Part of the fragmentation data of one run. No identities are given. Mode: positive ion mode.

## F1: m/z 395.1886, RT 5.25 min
30-100%: 177.089 | 5-30%: 105.033,178.093,201.108,273.167 | 0-5%: 111.043,377.192

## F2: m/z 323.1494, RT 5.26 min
30-100%: 321.108,321.203 | 5-30%: 176.076,285.279 | 0-5%: 133.058,143.062,147.077,263.900

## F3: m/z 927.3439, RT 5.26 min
30-100%: 507.229,923.008,924.011,925.514 | 5-30%: 117.072,156.089,167.086,184.119,187.100,193.100,219.117,229.919,248.149,299.170,342.933,365.220,447.208,451.946,565.956,567.250,613.282,627.276,628.280,747.323,787.367,790.996,923.436,925.345

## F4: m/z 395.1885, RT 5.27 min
30-100%: 105.033,177.089 | 5-30%: 111.044,125.094,127.151,178.091,183.101,189.105,195.118,201.111,202.114,207.102,208.105,213.105,231.116,273.168,291.045,313.101,343.146,351.058,358.234,375.146,375.254,377.139,378.206 | 0-5%: 147.075,149.027,165.103

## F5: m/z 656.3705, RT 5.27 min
30-100%: 105.068,121.062,130.077,338.101,339.109,365.134,535.316,639.368,640.380 | 5-30%: 137.092,153.086,154.074,156.126,157.094,208.093,239.091,269.153,271.092,273.185,287.070,291.174,323.200,341.201,345.191,551.331,640.776,653.275,653.390

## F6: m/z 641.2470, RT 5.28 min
30-100%: 105.068,117.067,129.069,131.082,132.089,133.100,145.101,147.076,157.097,177.110,183.103,195.074,199.146,203.110,234.121,269.145,391.167,445.242,461.215,463.280,466.212,487.211,529.267,561.287,581.247,591.795,638.396 | 5-30%: 91.049

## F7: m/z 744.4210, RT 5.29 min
30-100%: 105.069,727.426 | 5-30%: 103.052,121.063,131.082,133.084,147.076,147.121,177.111,199.093,220.116,221.132,265.164,279.168,304.232,325.122,365.121,366.143,389.223,529.322,616.871,623.370,691.396,725.422,728.425,741.465,742.425,742.528

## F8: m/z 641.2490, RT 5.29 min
30-100%: 103.058,119.084,146.088,156.094,157.081,171.117,177.108,179.999,192.149,199.146,200.151,218.129,220.006,249.115,261.112,312.173,327.691,329.272,331.185,351.214,365.128,419.179,427.357,456.713,463.228,561.281,639.327,639.468

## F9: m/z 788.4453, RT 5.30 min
30-100%: 105.068,121.062,353.215,771.447,785.365 | 5-30%: 111.077,119.048,134.101,135.077,159.076,269.154,273.208,285.139,287.039,295.146,323.129,351.189,415.249,421.271,441.291,445.250,516.181,556.813,563.348,692.620,728.430,738.306,771.610

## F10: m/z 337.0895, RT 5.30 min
30-100%: 335.216 | 5-30%: 105.069,107.047,113.998,122.104,137.055,157.102,179.098,183.058,184.176,191.172,196.122,207.141,209.121,219.137,225.144,229.072,241.047,241.075,251.161,253.175,255.264,259.161,275.262,291.109,322.271,325.711,335.152

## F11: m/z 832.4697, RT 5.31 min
30-100%: 91.051,105.064,115.053,121.064,131.086,133.085,149.093,176.109,208.053,229.806,238.028,252.982,307.145,317.687,337.082,365.132,387.264,389.227,391.204,489.248,493.264,546.331,584.947,703.277,733.829,815.480,816.466,827.968

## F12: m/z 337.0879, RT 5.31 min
30-100%: 335.216 | 5-30%: 105.069,126.097,136.932,138.979,165.077,179.107,181.110,182.053,193.124,195.099,206.005,215.016,223.134,229.093,239.244,254.036,257.104,257.247,259.122,275.170,286.121,299.178,301.213,303.158,305.149,316.208,335.181

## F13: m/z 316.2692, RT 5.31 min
30-100%: 149.058,255.228 | 5-30%: 95.083,105.032,106.035,106.084,150.061,177.089,256.234,279.228 | 0-5%: 129.070,146.073,155.107,197.044,214.163,220.172,238.191,239.180,291.164,314.168

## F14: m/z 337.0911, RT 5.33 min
30-100%: 335.215 | 5-30%: 95.082,135.079,137.139,154.914,167.035,201.072,205.081,215.048,221.075,240.075,252.006,277.172,279.039,282.276,285.052,291.184,293.031,299.252,303.193,308.233,313.052,315.145,315.678,317.213,318.138,327.162,329.659

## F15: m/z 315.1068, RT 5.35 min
30-100%: 149.058 | 5-30%: 105.032,150.061,177.089

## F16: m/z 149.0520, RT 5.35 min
30-100%: 105.032 | 5-30%: 106.035,128.020 | 0-5%: 80.984,122.029,131.996

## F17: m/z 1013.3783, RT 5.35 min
30-100%: 115.053,116.060,124.090,129.064,131.087,148.080,159.086,205.095,243.141,331.200,337.098,473.226,533.249,593.274,609.325,653.287,701.317,701.539,711.330,713.306,751.361,773.335,774.337,834.352,895.398,953.401,1008.471,1009.486

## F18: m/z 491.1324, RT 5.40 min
30-100%: 334.094 | 5-30%: 105.032,149.057,335.096,371.078,475.104 | 0-5%: 476.108

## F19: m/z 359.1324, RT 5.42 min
30-100%: 105.032,149.058,163.074 | 5-30%: 106.033,150.062,164.076

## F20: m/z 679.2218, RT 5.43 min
30-100%: 337.101,365.134 | 5-30%: 338.102,366.136,367.141

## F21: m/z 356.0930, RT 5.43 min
30-100%: 149.058 | 5-30%: 105.031,108.088,111.067,137.050,159.116,163.074,173.088,177.082,189.163,190.121,266.140,267.049,268.145,279.225,291.054,293.179,293.257,295.081,297.172,333.696,335.150,353.226,354.093,354.223,354.262,354.323

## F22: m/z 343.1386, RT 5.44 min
30-100%: 163.074 | 5-30%: 105.032,164.077

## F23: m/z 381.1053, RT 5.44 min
30-100%: 135.084,149.136,165.088,166.088,201.095,276.088,291.191,292.203,301.161,334.177,365.291 | 5-30%: 119.084,153.086,155.100,193.165,201.168,210.123,216.184,220.121,225.161,265.135,330.992,337.101,361.105,363.224,365.222,378.720,379.279

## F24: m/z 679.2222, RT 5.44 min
30-100%: 337.102,365.133 | 5-30%: 338.104,366.136 | 0-5%: 367.138

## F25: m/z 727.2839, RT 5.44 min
30-100%: 411.234,412.238 | 5-30%: 91.074,93.067,95.085,105.073,112.083,119.082,141.069,145.088,149.058,155.088,189.165,198.014,225.160,268.047,285.185,303.199,337.099,337.204,338.096,340.111,366.128,367.179,397.214,413.246,456.284,725.348

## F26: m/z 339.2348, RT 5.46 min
30-100%: 337.102 | 0-5%: 163.074

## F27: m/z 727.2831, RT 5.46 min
30-100%: 109.068,131.084,135.116,141.072,142.076,143.083,159.115,160.116,167.109,169.099,171.116,212.134,221.128,225.158,227.130,278.143,291.187,333.173,337.098,338.101,415.201,417.253,428.220,646.309,647.309,698.261,723.353,725.356

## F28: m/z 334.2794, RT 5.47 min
30-100%: 149.058 | 5-30%: 105.031,150.060,332.312 | 0-5%: 106.035

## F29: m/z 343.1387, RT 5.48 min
30-100%: 105.032,163.074 | 5-30%: 106.036,164.075,327.071,341.259 | 0-5%: 93.065,139.106,144.999,176.101,197.128,223.212,246.104,256.113,310.040,313.143

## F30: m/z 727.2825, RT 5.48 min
30-100%: 91.053,117.069,123.077,129.065,131.079,149.058,159.114,226.116,227.144,229.159,312.197,321.184,337.098,361.184,365.135,388.235,391.234,419.247,423.252,437.282,487.218,524.325,539.248,606.809,647.306,723.423,725.357,725.430

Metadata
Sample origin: Homo sapiens
Mass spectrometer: maXis
Material: skin swab
Dataset: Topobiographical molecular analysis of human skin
